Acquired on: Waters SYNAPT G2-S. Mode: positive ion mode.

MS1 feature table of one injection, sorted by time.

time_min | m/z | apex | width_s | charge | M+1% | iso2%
1.99 | 286.072 | 2.4e3 | 46 | - | - | -
1.99 | 280.118 | 2.3e3 | 53 | - | - | -
1.99 | 169.050 | 2.3e3 | 42 | - | - | -
1.99 | 210.076 | 2.2e3 | 37 | - | - | -
1.99 | 411.089 | 2.0e3 | 16 | - | - | -
1.99 | 168.102 | 2.0e3 | 29 | - | - | -
1.99 | 139.075 | 1.9e3 | 45 | - | - | -
1.99 | 380.134 | 1.9e3 | 16 | - | - | -
1.99 | 412.122 | 1.7e3 | 29 | - | - | -
1.99 | 408.128 | 1.7e3 | 21 | - | - | -
1.99 | 251.053 | 1.5e3 | 26 | - | - | -
2.05 | 252.123 | 2.7e3 | 37 | - | - | -
2.05 | 265.068 | 2.3e3 | 24 | - | - | -
2.05 | 425.104 | 2.2e3 | 38 | - | - | -
2.05 | 443.152 | 2.2e3 | 34 | - | - | -
2.05 | 282.133 | 1.9e3 | 29 | - | - | -
2.05 | 351.107 | 1.9e3 | 21 | - | - | -
2.05 | 218.118 | 1.8e3 | 24 | - | - | -
2.05 | 402.145 | 1.6e3 | 38 | - | - | -
2.13 | 191.107 | 2.7e3 | 29 | - | - | -
2.13 | 441.136 | 2.6e3 | 50 | - | - | -
2.13 | 119.049 | 2.6e3 | 37 | - | - | -
2.13 | 246.113 | 2.6e3 | 33 | - | - | -
2.13 | 189.054 | 2.5e3 | 37 | - | - | -
2.13 | 205.048 | 2.3e3 | 34 | - | - | -
2.13 | 380.097 | 2.2e3 | 33 | - | - | -
2.13 | 135.081 | 1.9e3 | 66 | - | - | -
2.13 | 467.116 | 1.7e3 | 41 | - | - | -
2.13 | 117.071 | 1.5e3 | 29 | - | - | -
2.19 | 279.085 | 2.4e3 | 46 | - | - | -
2.27 | 231.113 | 2.5e3 | 22 | - | - | -
2.41 | 371.131 | 2.1e3 | 46 | - | - | -
2.41 | 375.128 | 1.4e3 | 34 | - | - | -
2.41 | 175.112 | 1.1e3 | 78 | - | - | -
2.47 | 449.105 | 2.7e3 | 29 | - | - | -
2.47 | 307.115 | 2.7e3 | 42 | - | - | -
2.47 | 337.088 | 2.6e3 | 21 | - | - | -
2.47 | 253.105 | 2.3e3 | 42 | - | - | -
2.47 | 419.094 | 2.1e3 | 37 | - | - | -
2.47 | 203.070 | 1.8e3 | 46 | - | - | -
2.47 | 179.107 | 1.5e3 | 66 | - | - | -
2.47 | 435.126 | 1.5e3 | 42 | - | - | -
2.47 | 273.074 | 1.5e3 | 37 | - | - | -
2.47 | 314.100 | 1.2e3 | 29 | - | - | -
2.47 | 180.139 | 1.2e3 | 25 | - | - | -
2.53 | 257.079 | 1.5e3 | 20 | - | - | -
2.53 | 475.121 | 1.4e3 | 24 | - | - | -
2.53 | 399.163 | 1.0e3 | 17 | - | - | -
2.61 | 259.097 | 2.7e3 | 20 | - | - | -
2.61 | 249.111 | 2.7e3 | 46 | - | - | -
2.61 | 201.054 | 2.5e3 | 33 | - | - | -
2.61 | 107.086 | 2.4e3 | 34 | - | - | -
2.61 | 167.107 | 2.3e3 | 42 | - | - | -
2.61 | 293.137 | 2.0e3 | 69 | - | - | -
2.61 | 131.086 | 1.9e3 | 42 | - | - | -
2.61 | 277.106 | 1.8e3 | 42 | - | - | -
2.61 | 331.134 | 1.8e3 | 20 | - | - | -
2.61 | 290.140 | 1.6e3 | 46 | - | - | -
2.61 | 237.111 | 1.5e3 | 24 | - | - | -
2.61 | 439.157 | 1.5e3 | 46 | - | - | -
2.61 | 193.123 | 1.4e3 | 42 | - | - | -
2.61 | 121.102 | 1.4e3 | 41 | - | - | -
2.61 | 291.121 | 1.3e3 | 42 | - | - | -
2.61 | 301.106 | 1.2e3 | 44 | - | - | -
2.61 | 273.113 | 1.2e3 | 34 | - | - | -
2.67 | 155.070 | 2.8e3 | 17 | - | - | -
2.67 | 235.096 | 2.8e3 | 73 | - | - | -
2.67 | 433.110 | 2.7e3 | 41 | - | - | -
2.67 | 137.096 | 2.6e3 | 37 | - | - | -
2.67 | 119.086 | 2.6e3 | 46 | - | - | -
2.67 | 221.044 | 1.8e3 | 34 | - | - | -
2.67 | 453.172 | 1.6e3 | 44 | - | - | -
2.67 | 181.051 | 1.0e3 | 29 | - | - | -
2.75 | 133.065 | 2.3e3 | 53 | - | - | -
2.75 | 105.070 | 2.3e3 | 46 | - | - | -
2.75 | 265.119 | 1.5e3 | 29 | - | - | -
2.81 | 109.065 | 2.7e3 | 17 | - | - | -
2.81 | 279.091 | 1.8e3 | 25 | - | - | -
2.81 | 133.102 | 1.7e3 | 58 | - | - | -
2.81 | 268.119 | 1.7e3 | 46 | - | - | -
2.81 | 417.116 | 9.1e2 | 54 | - | - | -
2.81 | 128.062 | 8.5e2 | 57 | - | - | -
2.89 | 252.123 | 2.7e3 | 12 | - | - | -
2.89 | 201.125 | 1.6e3 | 45 | - | - | -
2.89 | 189.127 | 5.3e2 | 40 | - | - | -
2.95 | 231.064 | 2.6e3 | 20 | - | - | -
2.95 | 370.128 | 2.0e3 | 37 | - | - | -
2.95 | 427.192 | 1.7e3 | 25 | - | - | -
2.95 | 451.157 | 1.5e3 | 44 | - | - | -
3.01 | 463.120 | 2.5e3 | 15 | - | - | -
3.01 | 275.129 | 2.3e3 | 17 | - | - | -
3.01 | 405.116 | 1.9e3 | 37 | - | - | -
3.01 | 175.075 | 1.6e3 | 77 | - | - | -
3.01 | 178.087 | 1.4e3 | 29 | - | - | -
3.01 | 235.133 | 1.2e3 | 54 | - | - | -
3.01 | 379.141 | 8.2e2 | 37 | - | - | -
3.09 | 469.168 | 2.7e3 | 20 | - | - | -
3.09 | 123.081 | 2.7e3 | 17 | - | - | -
3.09 | 461.104 | 1.6e3 | 42 | - | - | -
3.09 | 339.141 | 1.5e3 | 52 | - | - | -
